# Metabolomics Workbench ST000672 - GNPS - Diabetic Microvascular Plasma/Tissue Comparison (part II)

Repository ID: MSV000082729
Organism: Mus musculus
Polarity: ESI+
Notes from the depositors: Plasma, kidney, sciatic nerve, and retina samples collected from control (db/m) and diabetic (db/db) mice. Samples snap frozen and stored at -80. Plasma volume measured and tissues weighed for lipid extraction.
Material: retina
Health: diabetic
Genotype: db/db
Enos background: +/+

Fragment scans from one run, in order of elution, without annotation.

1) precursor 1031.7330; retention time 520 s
mass: 184.071 184.081 837.642 859.642 890.740 936.554 936.567 944.698 944.745 960.745 966.618 971.724 972.694 973.752 973.870 983.630 994.728 1018.729 1020.744 1021.723 1031.748
relative abundance: 11.8 3.3 4.2 7.1 4.4 8.6 5.2 19.1 11.2 3.4 4.5 4.6 3.4 58.3 3.4 15.3 2.3 5.8 100.0 9.3 8.4

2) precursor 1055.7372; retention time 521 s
mass: 184.072 859.662 885.679 983.646 997.741 1009.655 1041.694 1042.719 1043.729 1046.756 1047.755
relative abundance: 6.6 5.6 4.1 4.7 12.0 5.9 2.8 46.6 3.2 99.0 100.0

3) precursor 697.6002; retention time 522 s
mass: 59.064 59.919 269.239 580.514 582.547 582.577 697.604
relative abundance: 11.0 1.1 0.8 2.3 18.9 2.3 100.0

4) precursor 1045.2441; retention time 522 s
mass: 184.073 718.523 839.672 859.659 860.659 861.655 885.655 885.700 886.674 983.656 985.673 1009.687 1010.651 1010.674 1019.723 1019.756 1020.737 1021.745 1041.708 1042.721 1043.729 1045.242
relative abundance: 22.4 2.7 3.3 14.2 15.7 8.9 5.0 4.4 11.0 13.0 4.4 8.4 2.8 10.6 9.6 3.8 79.6 84.6 3.8 82.0 100.0 37.4

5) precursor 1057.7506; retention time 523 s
mass: 184.074 885.676 1009.661 1046.758 1047.761 1057.749
relative abundance: 4.6 7.5 10.8 100.0 4.4 24.3

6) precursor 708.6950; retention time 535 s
mass: 59.063 184.073 409.332 411.344 435.366 437.354 463.385 465.395 491.405 521.465 542.877 542.887 575.501 593.527 603.541 607.379 632.638 650.642 663.458 690.646 690.675 708.695
relative abundance: 7.5 0.9 4.9 0.8 0.6 1.1 0.8 0.8 0.7 0.8 0.6 0.6 0.9 0.8 2.6 0.8 1.5 0.7 2.3 0.7 0.6 100.0

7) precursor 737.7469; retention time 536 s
mass: 59.063 88.113 179.002 180.001 184.074 185.075 186.080 264.267 431.284 432.279 448.278 535.387 579.538 632.634 650.635 650.657 678.562 702.572 718.500 720.519 720.579 737.749
relative abundance: 1.8 21.8 4.8 4.3 14.6 5.8 4.4 3.1 9.0 4.7 2.7 1.9 18.6 19.1 5.9 1.9 2.6 32.6 1.8 11.6 10.7 100.0

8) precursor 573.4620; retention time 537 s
mass: 59.062 60.037 237.217 367.195 368.197 369.208 414.284 415.272 500.442 535.385 536.376 536.386 543.360 543.856 550.335 551.318 571.665
relative abundance: 77.8 2.5 4.9 100.0 63.5 12.2 6.5 6.5 16.6 42.6 27.9 12.3 83.7 27.2 25.7 16.6 7.6

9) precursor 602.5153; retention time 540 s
mass: 88.113 136.119 212.117 367.196 368.189 385.325 416.249 417.258 441.380 507.160 525.229 529.483 537.253 550.334 585.460 585.539 602.518
relative abundance: 20.5 0.5 3.2 0.7 0.6 1.2 1.1 1.0 1.0 1.5 1.1 0.5 0.7 0.6 1.2 0.6 100.0

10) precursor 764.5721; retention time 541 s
mass: 102.129 184.073 185.077 186.076 579.533 623.502 647.655 649.518 706.532
relative abundance: 19.5 43.2 10.3 5.6 42.6 100.0 2.4 3.0 3.1

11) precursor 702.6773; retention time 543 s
mass: 59.060 59.068 339.291 390.278 419.240 685.625
relative abundance: 18.3 15.6 100.0 40.2 20.8 71.1

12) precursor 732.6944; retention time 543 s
mass: 88.113 120.996 184.073 185.077 193.016 373.275 445.297 463.311 547.337 715.588 730.344 732.692
relative abundance: 12.0 3.9 46.3 2.2 4.5 3.9 1.9 1.6 3.9 22.2 1.5 100.0

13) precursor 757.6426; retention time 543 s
mass: 59.064 100.113 146.981 184.072 551.502 552.507 573.486 574.486 696.288 697.475 697.580 698.480 757.647
relative abundance: 5.2 12.8 8.8 7.8 3.7 11.9 7.0 39.3 3.2 6.8 3.2 61.9 100.0

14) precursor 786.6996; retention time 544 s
mass: 88.114 184.073 603.525 727.514 786.705
relative abundance: 10.7 100.0 4.4 6.1 88.8

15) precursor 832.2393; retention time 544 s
mass: 147.068 184.073 207.027 221.084 266.994 281.051 295.112 341.020 355.072 400.977 415.028 429.086 503.103 503.132 649.506 717.681 744.577 772.494 773.487 773.521 814.785 832.245
relative abundance: 0.7 7.3 0.7 3.5 0.9 8.2 0.9 3.4 24.5 2.6 2.4 3.8 4.2 0.9 3.8 0.9 2.0 0.9 1.4 0.6 1.5 100.0

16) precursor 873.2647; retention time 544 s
mass: 59.065 86.097 184.071 185.072 186.078 367.193 368.196 537.394 544.358 550.326 688.625 720.498 720.526 720.597 721.521 721.554 785.559 786.595 813.530 814.625 815.649 873.259
relative abundance: 10.4 6.3 100.0 29.8 6.9 45.3 19.4 31.3 17.1 7.9 45.8 15.1 75.5 9.1 52.9 18.1 63.1 84.4 9.6 9.6 9.6 88.1

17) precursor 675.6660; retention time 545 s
mass: 360.352 640.628 658.638 675.662
relative abundance: 19.8 100.0 2.2 12.8

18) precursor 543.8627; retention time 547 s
mass: 367.195 537.395 543.866
relative abundance: 100.0 24.4 61.9

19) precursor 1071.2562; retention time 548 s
mass: 413.267 680.619 865.707 866.707 887.689 888.686 1011.680 1012.681 1068.323 1071.256
relative abundance: 6.9 6.0 6.2 3.0 100.0 39.0 82.9 40.5 3.0 23.4

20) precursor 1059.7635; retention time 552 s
mass: 184.073 550.330 720.522 887.691 888.684 972.744 1001.745 1001.781 1011.683 1046.724 1046.764 1047.754 1047.788 1048.768 1049.779 1050.775
relative abundance: 7.2 3.1 2.2 7.8 2.2 25.0 3.3 6.9 9.2 3.9 2.6 5.5 2.3 100.0 11.4 3.6

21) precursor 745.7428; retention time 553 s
mass: 88.076 88.114 184.072 604.540 745.740
relative abundance: 2.6 47.3 2.5 1.1 100.0

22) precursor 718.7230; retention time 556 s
mass: 59.063 60.066 60.084 88.111 184.073 184.096 294.294 478.326 577.514 603.538 640.629 640.668 641.635 700.699 701.492 701.543 716.299 716.396
relative abundance: 57.0 12.1 9.1 3.7 100.0 3.4 6.4 6.1 50.9 76.9 25.8 3.9 7.9 8.2 10.3 15.3 5.0 8.1

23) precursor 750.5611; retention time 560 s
mass: 88.113 308.292 479.394 479.412 481.428 491.410 493.422 505.428 507.439 519.445 521.453 533.463 535.478 609.520 714.719 732.722 750.555
relative abundance: 9.3 0.5 0.5 3.5 0.6 0.5 2.3 1.1 4.5 1.5 0.8 0.7 0.5 1.3 0.8 11.5 100.0

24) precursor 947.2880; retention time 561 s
mass: 59.063 184.074 185.076 895.718 896.722 917.129 928.862 947.286
relative abundance: 3.5 12.6 0.8 0.6 0.9 0.5 0.5 100.0

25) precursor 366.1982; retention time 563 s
mass: 88.113 201.042 204.058 223.111 279.093 279.123 279.189 313.179 349.145 366.198
relative abundance: 40.9 12.3 2.7 2.3 100.0 4.8 2.6 2.7 2.9 31.9

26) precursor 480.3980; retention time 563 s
mass: 88.113 89.117 223.074 372.973 445.373 463.498 478.894 480.394
relative abundance: 89.3 37.3 1.8 9.7 3.2 1.9 3.0 100.0

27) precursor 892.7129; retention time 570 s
mass: 184.074 226.110 283.260 323.098 575.379 575.501 601.518 603.534 761.586 791.631 805.556 805.692 807.591 810.595 815.625 827.657 832.512 834.598 845.686 857.712 875.725 892.712
relative abundance: 7.0 1.2 1.2 2.4 5.7 2.3 1.4 1.9 4.4 3.6 1.6 1.7 1.6 9.5 1.6 13.0 2.4 33.8 2.2 14.3 4.2 100.0

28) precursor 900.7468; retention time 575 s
mass: 311.234 385.274 555.476 717.487 728.552 744.564 763.497 775.540 793.540 800.609 813.625 818.609 823.584 837.515 840.573 841.473 841.512 854.699 865.705 883.617 883.714 900.743
relative abundance: 1.6 3.6 20.8 7.2 1.4 1.8 1.4 1.8 1.4 1.6 2.1 1.6 1.3 2.1 1.5 4.9 1.7 1.5 3.1 1.3 10.7 100.0

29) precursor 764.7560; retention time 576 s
mass: 102.128 184.073 185.076 237.221 257.210 285.243 311.258 465.393 467.408 491.410 493.425 507.440 519.439 521.456 547.472 549.488 579.536 623.503 747.653
relative abundance: 6.7 9.5 2.7 2.3 2.3 5.0 3.1 4.4 3.6 9.7 100.0 8.0 34.6 71.6 14.9 7.5 9.7 21.6 2.2

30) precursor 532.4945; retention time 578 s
mass: 55.021 88.114 89.009 115.020 123.117 143.016 161.026 277.213 329.215 347.219 403.226 515.350 515.412 532.497
relative abundance: 2.4 2.3 3.5 3.7 4.3 25.4 2.8 3.1 42.2 2.5 2.5 4.9 100.0 75.1
